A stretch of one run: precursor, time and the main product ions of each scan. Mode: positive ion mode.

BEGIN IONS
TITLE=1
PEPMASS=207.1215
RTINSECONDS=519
124.0954 12
148.0784 9
150.0636 7
165.0801 5
165.1141 74
166.1124 14
167.0872 5
207.1248 100
END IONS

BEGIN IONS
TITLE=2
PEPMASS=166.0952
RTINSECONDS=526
121.0831 3
124.0495 1
124.0863 19
125.0870 4
148.0858 3
166.0984 100
END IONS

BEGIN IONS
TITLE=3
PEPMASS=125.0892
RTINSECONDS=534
97.0737 5
125.0868 100
END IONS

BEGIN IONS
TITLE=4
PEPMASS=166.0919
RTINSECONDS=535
83.0587 35
84.0451 22
124.0879 100
125.0885 18
149.0855 19
151.0056 20
END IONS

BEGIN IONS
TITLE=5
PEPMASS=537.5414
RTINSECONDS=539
281.2934 19
282.2788 100
283.2818 15
299.3053 19
537.5350 44
END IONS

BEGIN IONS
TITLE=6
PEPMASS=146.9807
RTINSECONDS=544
104.0448 42
105.9524 9
122.9601 5
123.9636 78
133.9616 9
146.9793 100
END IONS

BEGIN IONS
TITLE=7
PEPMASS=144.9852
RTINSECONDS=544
85.0376 4
104.0432 15
121.9649 100
123.8576 4
130.0284 5
131.9595 4
132.9649 5
144.9825 76
END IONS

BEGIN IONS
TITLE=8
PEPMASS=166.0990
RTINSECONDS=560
124.0882 9
125.0660 4
125.0864 2
148.0826 5
150.0579 2
166.0973 100
END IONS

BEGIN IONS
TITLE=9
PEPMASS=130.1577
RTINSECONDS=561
85.0374 7
130.1580 100
END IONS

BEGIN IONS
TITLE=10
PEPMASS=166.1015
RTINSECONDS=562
123.0883 13
124.0862 100
125.0751 18
END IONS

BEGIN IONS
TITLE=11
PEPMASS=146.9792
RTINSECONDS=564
104.0453 25
105.9547 11
121.9631 8
123.9631 100
124.9660 5
134.9661 9
146.9789 100
END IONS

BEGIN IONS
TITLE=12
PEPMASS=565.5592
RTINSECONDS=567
281.2939 23
282.2793 82
283.2800 28
299.3046 28
309.3271 13
310.3114 83
311.3127 14
312.3178 7
327.3328 30
565.5646 100
END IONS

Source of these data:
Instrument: maXis
This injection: run type: blank
Dataset: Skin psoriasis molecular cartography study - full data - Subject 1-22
